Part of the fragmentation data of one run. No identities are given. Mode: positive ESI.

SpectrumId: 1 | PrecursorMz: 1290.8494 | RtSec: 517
184.0723	375
185.0762	95
758.5721	926
759.5757	448
760.5802	1000
761.5875	376
762.5941	106
766.5663	80
770.5932	45
780.5580	63
787.6142	53

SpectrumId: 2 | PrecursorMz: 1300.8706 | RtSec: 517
184.0727	406
744.5934	80
758.5575	54
760.5871	48
766.5829	170
767.5724	107
768.5896	79
769.5906	46
770.6075	1000
771.6016	495
772.6173	459
773.6151	70
782.5628	80
783.5740	43
784.5783	49
794.6137	52
808.5739	42

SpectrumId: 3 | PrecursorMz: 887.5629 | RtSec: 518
119.0828	105
184.0730	753
185.0762	176
264.2719	242
267.2672	118
283.0186	149
341.3065	333
343.3150	71
530.5175	116
548.5333	81
605.0379	93
625.5182	146
627.5370	1000
628.5319	430
629.5474	495
630.5493	107
872.6425	70
883.7211	79

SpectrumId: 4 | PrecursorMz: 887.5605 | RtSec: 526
153.1670	80
176.1534	86
184.0726	1000
185.0796	223
264.2709	211
283.0192	188
341.3033	613
342.3124	80
548.5383	287
549.5287	118
612.4387	74
625.5146	177
627.5381	679
628.5418	316
629.5524	499
632.5534	94
884.7355	110
887.5645	119

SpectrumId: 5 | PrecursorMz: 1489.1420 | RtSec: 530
184.0716	194
705.5862	64
734.5701	725
735.5743	391
736.5626	76
744.5839	114
758.5775	518
759.5708	274
760.5831	1000
761.5822	384
762.5903	97
784.5859	143
785.5809	73
786.5975	292
787.5974	168
788.6252	68
808.5724	56
1486.1409	56

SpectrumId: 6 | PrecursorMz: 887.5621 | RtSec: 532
121.1075	86
131.0818	83
133.0990	84
184.0728	1000
185.0752	108
269.2262	90
283.0183	174
341.3055	392
342.3108	152
548.5466	231
627.5375	689
628.5384	359
629.5460	683
630.5666	122
724.5059	79
728.5904	85
756.5650	105
884.7285	80

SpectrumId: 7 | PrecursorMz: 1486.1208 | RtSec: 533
184.0704	88
730.5771	55
734.5674	748
735.5652	414
736.5820	64
744.5959	52
758.5638	612
759.5609	132
760.5840	1000
761.5869	330
762.5792	97
782.5644	166
784.5779	285
785.5721	95
785.6039	76
786.6004	243
787.6141	82
788.6117	61

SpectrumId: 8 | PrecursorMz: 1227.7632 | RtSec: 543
168.0642	88
184.0698	128
264.2677	52
366.1380	1000
367.1393	180
368.1421	73
520.5050	91
528.1964	161
690.2435	69
756.5518	111
758.5746	72
760.5876	302
761.5789	117
782.5735	152
783.5767	78
787.5960	71
796.6154	61
808.6039	52

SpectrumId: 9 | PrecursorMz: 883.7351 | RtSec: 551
184.0724	1000
185.0797	50
627.5347	45
880.7111	117
881.7298	74
883.7308	50

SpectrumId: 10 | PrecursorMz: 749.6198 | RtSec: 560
184.0729	1000
185.0762	151
361.2729	267
362.2766	44
392.2899	45
605.5488	304
606.5521	227
607.5513	64

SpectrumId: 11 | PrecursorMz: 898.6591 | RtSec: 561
125.0006	121
183.8282	47
184.0189	76
184.0727	1000
185.0679	63
215.1302	81
337.2741	47
427.1537	66
627.5360	80
707.5527	63
760.5738	75
775.5244	51
785.5948	47
839.6051	67
840.5909	95
841.6078	133
896.7046	51
898.6481	81

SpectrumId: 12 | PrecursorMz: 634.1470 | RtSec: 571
113.0572	229
123.0377	154
142.9608	185
165.0900	292
235.1287	331
268.2911	359
279.1143	172
285.0117	243
286.0110	199
289.1352	162
301.0758	207
302.0654	162
306.0093	154
357.0665	189
359.0309	187
519.3123	166
562.5117	156
634.1514	1000

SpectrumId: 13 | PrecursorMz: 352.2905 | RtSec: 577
86.0956	82
125.0010	156
184.0728	1000
185.0809	58
264.2685	903
265.2694	198

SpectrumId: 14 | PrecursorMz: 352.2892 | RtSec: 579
86.0974	53
95.1037	49
123.0786	55
124.9992	219
164.0769	59
166.0631	47
184.0753	1000
185.0733	84
186.0809	61
191.1834	66
235.1301	50
256.2676	108
261.1843	56
264.2687	828
265.0870	54
265.2703	78
266.2687	99
294.1417	53

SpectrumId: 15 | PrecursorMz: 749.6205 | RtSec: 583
184.0731	1000
185.0761	79
361.2729	287
387.2886	55
392.2907	76
605.5500	327
606.5529	260
607.5530	61

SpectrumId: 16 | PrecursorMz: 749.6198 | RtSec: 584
184.0730	1000
185.0760	102
361.2750	230
387.2900	52
392.2904	52
605.5498	307
606.5520	192
607.5552	53

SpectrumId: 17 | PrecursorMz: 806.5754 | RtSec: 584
146.9813	104
184.0723	1000
185.0770	50
337.2737	42
361.2727	50
625.5121	89
749.5118	83
806.5667	51

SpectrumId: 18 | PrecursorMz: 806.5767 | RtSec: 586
146.9807	120
184.0727	1000
185.0757	61
337.2711	45
361.2690	51
625.5138	94
749.5057	103

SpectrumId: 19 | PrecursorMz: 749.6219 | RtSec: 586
184.0731	1000
185.0755	108
203.1777	44
361.2723	280
362.2737	41
387.2879	42
392.2902	86
605.5471	381
606.5524	248
607.5550	69
611.5374	47

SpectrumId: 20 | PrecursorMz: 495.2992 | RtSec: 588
121.1029	18
131.0814	14
133.0645	20
137.0946	32
184.0694	42
236.1203	13
237.2367	21
306.1291	19
313.2618	15
315.3145	16
419.2480	13
495.2979	1000

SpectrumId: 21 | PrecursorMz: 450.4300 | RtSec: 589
102.0917	164
109.1019	44
123.1189	51
157.0953	59
239.1547	46
311.2912	320
312.2907	86
368.3484	1000
369.3553	359

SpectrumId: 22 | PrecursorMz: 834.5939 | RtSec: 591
184.0730	1000
185.0763	70
236.2334	47
264.2660	130
361.2729	74
363.2873	46
389.2976	41
474.4623	59
492.4755	177
493.4754	91
816.5895	66
831.7006	46
832.5923	77

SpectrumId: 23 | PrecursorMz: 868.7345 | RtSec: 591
85.1024	61
104.1069	76
184.0728	1000
197.2250	63
253.2870	67
311.3294	46
369.3764	42
461.3505	47
667.5928	41
813.5719	106
865.6141	80
866.6271	55
866.6760	80
868.7277	78

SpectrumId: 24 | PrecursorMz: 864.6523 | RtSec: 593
125.0018	41
184.0731	1000
185.0798	109
186.0777	52
264.2662	164
385.0185	46
415.3435	42
520.5015	104
521.5107	73
602.5210	43
721.6450	42
851.7244	45
864.6461	75

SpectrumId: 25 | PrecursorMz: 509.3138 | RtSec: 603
131.0851	54
139.0796	102
144.0988	69
149.0973	59
155.0701	44
179.0302	58
184.0695	45
240.1459	53
247.1762	47
249.2211	43
256.2625	57
321.1633	59
350.1668	54
399.3697	47
434.2831	53
448.3975	48
507.3972	50
509.3127	1000

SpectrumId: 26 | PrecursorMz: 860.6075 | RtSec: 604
184.0726	1000
185.0728	66
262.2529	148
264.2648	50
518.4936	154
519.4914	50
856.7214	83
857.7166	88

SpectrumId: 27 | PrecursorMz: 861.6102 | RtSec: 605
184.0722	1000
185.0796	209
262.2522	334
263.2563	91
264.2639	116
280.2651	42
500.4797	119
501.4749	40
518.4935	406
519.4911	149
520.5010	84
603.5170	42
842.5957	58
843.6160	44
857.7162	88
858.7191	57

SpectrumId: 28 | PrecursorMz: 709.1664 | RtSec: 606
184.0726	1000
185.0766	284
186.0766	162
707.1701	168
709.1676	114

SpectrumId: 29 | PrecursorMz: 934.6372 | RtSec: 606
184.0742	506
415.1781	325
471.2321	1000
472.2300	211
527.2984	853
581.2360	469
583.3581	223
619.2838	239
637.2988	609
638.2914	410
675.3511	452
676.3522	209
693.3588	563
694.3631	410
731.4153	497
732.4132	479
749.4230	758
750.4300	289

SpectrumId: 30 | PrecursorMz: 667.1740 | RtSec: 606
111.1397	132
179.1023	106
184.0736	1000
184.1817	84
222.0850	78
227.0453	89
239.0981	91
243.0473	77
265.2740	140
311.3184	76
314.1763	81
337.1654	71
342.0104	78
355.0703	97
359.0281	352
489.3674	73
538.5034	72
630.5822	71

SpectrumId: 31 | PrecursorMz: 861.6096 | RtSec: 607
184.0732	1000
185.0782	98
186.0766	68
262.2501	214
263.2517	100
264.2673	99
415.1711	158
416.1747	43
471.2382	186
472.2391	61
518.4884	173
519.4924	87
520.5090	56
527.2979	156
581.2309	96
731.4064	50
858.7220	45

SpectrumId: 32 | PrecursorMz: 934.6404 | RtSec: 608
184.0734	375
415.1729	332
416.1816	299
471.2350	916
527.2964	986
528.2915	319
581.2338	346
582.2394	255
637.3029	692
638.3088	243
639.4219	403
675.3497	269
693.3629	1000
694.3647	320
731.4143	466
732.4256	250
749.4183	548
750.4290	437

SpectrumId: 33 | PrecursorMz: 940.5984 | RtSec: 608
111.1170	42
146.0403	46
184.0776	47
217.1039	42
235.1355	48
410.2444	45
415.1749	45
471.2150	39
529.2903	72
602.5916	56
690.5712	40
695.3688	77
725.5504	71
726.5645	50
750.4322	48
937.5938	41
938.5744	44
940.5923	1000

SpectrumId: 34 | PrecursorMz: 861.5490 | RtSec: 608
125.0024	55
184.0730	1000
185.0736	156
186.0795	50
250.2549	41
262.2529	184
264.2653	78
415.1724	80
471.2438	80
500.4868	45
518.4874	181
519.4931	40
527.2990	121
581.2297	75
843.5935	42
857.7037	48
859.7261	49

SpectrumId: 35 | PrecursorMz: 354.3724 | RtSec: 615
80.0503	49
82.0646	61
88.0736	65
100.1106	40
109.1056	42
116.1084	49
125.0009	182
128.1029	40
158.1567	42
179.0755	42
184.0712	334
228.2439	41
264.2693	114
265.2671	59
284.2937	930
285.2980	43
286.2906	52
354.3716	1000

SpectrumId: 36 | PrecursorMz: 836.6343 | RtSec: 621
146.9782	47
184.0723	1000
185.0785	60
186.0736	49
207.9970	78
361.2715	73
363.2892	48
651.5261	66
652.5275	61
695.6232	78
775.5075	49
832.5712	63
834.5923	161

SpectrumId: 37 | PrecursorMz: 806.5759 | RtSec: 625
146.9810	89
184.0733	1000
185.0753	102
361.2717	84
389.3014	64
625.5159	108
749.5082	112
750.5162	50
803.6766	45
806.5745	54

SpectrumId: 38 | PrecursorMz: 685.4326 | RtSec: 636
165.0473	70
167.0603	77
184.0701	223
194.0857	74
221.1262	109
227.0724	82
230.1441	101
281.2886	100
335.1801	77
341.1612	73
367.1837	72
399.2242	91
407.2129	91
411.2374	78
459.2610	68
569.3856	73
683.5144	98
685.4314	1000

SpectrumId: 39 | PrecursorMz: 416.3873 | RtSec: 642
91.0523	77
95.0869	80
109.0993	83
112.0743	73
150.0827	92
151.1009	106
151.1487	84
163.1057	89
165.1130	79
168.0989	79
170.0777	63
178.1213	89
192.1367	67
231.2107	99
255.1148	169
361.2238	67
413.3221	58
416.3922	1000

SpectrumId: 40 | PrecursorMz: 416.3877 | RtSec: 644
79.0634	67
95.0832	98
105.0703	101
122.0990	71
123.0797	186
127.0721	86
137.0968	92
150.0898	77
151.0983	63
153.0550	111
171.0952	105
208.1261	75
262.2106	73
283.2419	89
326.2712	82
348.2963	96
375.2519	83
416.3840	1000

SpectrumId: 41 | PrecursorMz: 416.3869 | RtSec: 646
107.0861	44
123.0851	71
125.0171	63
145.0686	54
150.0898	163
151.0988	76
153.0511	100
163.0804	65
164.1113	71
166.0780	53
184.0722	49
193.0781	50
221.0749	46
263.1286	44
359.2518	48
361.2252	49
380.3687	49
416.3879	1000

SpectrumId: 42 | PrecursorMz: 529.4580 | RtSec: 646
111.0798	58
121.1006	79
159.0795	65
165.1633	84
175.1606	97
217.1866	58
225.0733	57
237.1544	70
254.0674	56
277.1749	63
283.0603	71
309.2002	59
341.2508	74
354.1719	77
417.1790	78
473.4069	89
527.4307	58
529.4540	1000

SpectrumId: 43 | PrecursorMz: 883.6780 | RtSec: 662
184.0725	237
187.0360	195
453.3325	1000
454.3372	256

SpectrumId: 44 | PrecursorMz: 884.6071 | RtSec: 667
184.0722	1000
185.0768	77
817.5958	45
880.6941	46
881.7071	62
884.6069	939

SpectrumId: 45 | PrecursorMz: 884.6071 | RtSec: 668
118.0900	24
181.1149	25
184.0726	584
185.0735	77
197.0773	25
283.9795	27
318.2996	25
427.2060	24
433.2104	24
539.5175	28
577.3425	23
816.5971	25
880.7045	69
881.7194	72
882.7286	50
884.6058	1000

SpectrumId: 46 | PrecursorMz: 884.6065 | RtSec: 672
184.0734	231
185.0764	34
557.7056	10
818.5996	12
880.7059	23
881.7078	18
882.7175	43
884.6058	1000

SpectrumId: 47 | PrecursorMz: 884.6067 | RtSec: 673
184.0732	223
185.0764	27
880.7061	9
881.6962	11
882.7217	22
884.6070	1000

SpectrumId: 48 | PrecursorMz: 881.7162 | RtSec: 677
184.0723	1000
185.0781	40
878.6945	95
879.7026	104

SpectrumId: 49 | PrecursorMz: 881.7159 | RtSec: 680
184.0728	1000
185.0780	66
878.6997	75
879.6966	50

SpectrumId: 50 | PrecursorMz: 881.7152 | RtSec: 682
184.0730	1000
185.0759	68
878.7012	120
879.6964	78
881.7280	42

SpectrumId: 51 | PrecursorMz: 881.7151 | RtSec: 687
184.0726	1000
185.0760	66
878.7035	95

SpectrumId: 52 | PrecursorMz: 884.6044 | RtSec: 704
164.0048	14
184.0733	315
185.0734	52
195.0639	17
283.0141	14
283.0352	15
297.1282	18
369.1817	17
425.2481	14
546.5314	20
711.1235	14
758.5074	17
816.5983	17
880.7006	17
881.7055	16
881.8040	19
882.7196	31
884.6066	1000

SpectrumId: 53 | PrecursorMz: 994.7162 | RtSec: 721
231.0990	51
254.1459	70
313.1703	55
341.0106	56
355.0709	67
371.1359	64
462.3299	46
555.2731	48
557.1875	44
577.2534	44
580.3301	44
581.3325	65
616.3900	48
776.5309	52
876.6807	52
992.7053	217
992.9070	44
994.7165	1000

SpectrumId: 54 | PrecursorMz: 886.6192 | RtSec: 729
149.1082	54
184.0727	372
211.0256	52
307.1477	61
395.1607	61
455.2212	52
513.2784	59
571.2244	60
571.5056	55
639.5799	53
719.5532	63
763.5626	54
817.5999	99
882.7223	87
883.7333	74
884.6069	836
884.7186	55
886.6194	1000

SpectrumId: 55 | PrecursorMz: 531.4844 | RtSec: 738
121.1033	79
123.0371	62
144.0916	55
149.1299	66
255.1174	65
269.1180	56
283.2644	56
287.0685	70
307.1496	66
309.1667	55
319.2972	73
325.2114	59
374.3195	63
383.1985	71
392.2627	91
488.2850	59
529.4972	73
531.4806	1000

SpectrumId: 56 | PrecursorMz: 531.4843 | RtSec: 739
123.0811	101
125.0476	79
165.0569	94
181.0851	107
197.0750	81
205.1260	75
239.0954	74
253.1311	104
267.1505	88
283.2570	138
358.2983	86
375.2569	74
415.1956	75
431.3937	83
469.3203	100
515.4078	91
529.3391	128
531.4870	1000

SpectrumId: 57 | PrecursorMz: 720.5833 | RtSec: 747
164.0080	47
184.0729	1000
185.0791	69
203.1810	43
361.2764	130
364.2702	41
399.2344	43
583.5044	51
681.4814	126
718.5677	53

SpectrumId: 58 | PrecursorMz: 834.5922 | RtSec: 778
91.0825	52
146.9796	84
184.0730	1000
185.0786	107
361.2800	47
649.5203	87
650.5096	71
651.5391	62
653.5954	62
747.4822	68
748.4816	49
768.4940	53
768.5880	60
773.5108	140
830.5729	61
830.6297	53
832.5745	154
834.5912	129

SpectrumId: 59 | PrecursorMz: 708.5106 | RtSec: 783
123.0430	74
184.0737	691
185.0774	308
405.1537	65
467.2580	69
495.2635	675
496.2700	203
551.3272	1000
552.3314	445
553.3465	79
607.3958	823
608.3950	319
609.3997	125
663.4561	998
664.4537	386
665.4704	103
705.4718	82
706.5877	75

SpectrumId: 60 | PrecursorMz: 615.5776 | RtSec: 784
123.0436	73
194.0859	96
235.1283	96
253.1439	122
275.1205	69
283.1092	64
289.1398	63
307.1669	73
323.1364	76
329.1568	85
331.1913	123
343.1736	63
347.2573	63
403.2400	69
553.3577	75
613.5096	79
613.5646	108
615.5790	1000

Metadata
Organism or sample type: Homo sapiens
Acquired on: maXis
Study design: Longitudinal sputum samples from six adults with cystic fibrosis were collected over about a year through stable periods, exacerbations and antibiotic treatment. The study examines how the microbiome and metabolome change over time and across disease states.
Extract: ethyl acetate and methanol
Clinical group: cystic fibrosis
Material: sputum
Method: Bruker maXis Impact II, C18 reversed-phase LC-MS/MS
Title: Longitudinal CF Sputum Samples
Tags: Cystic Fibrosis
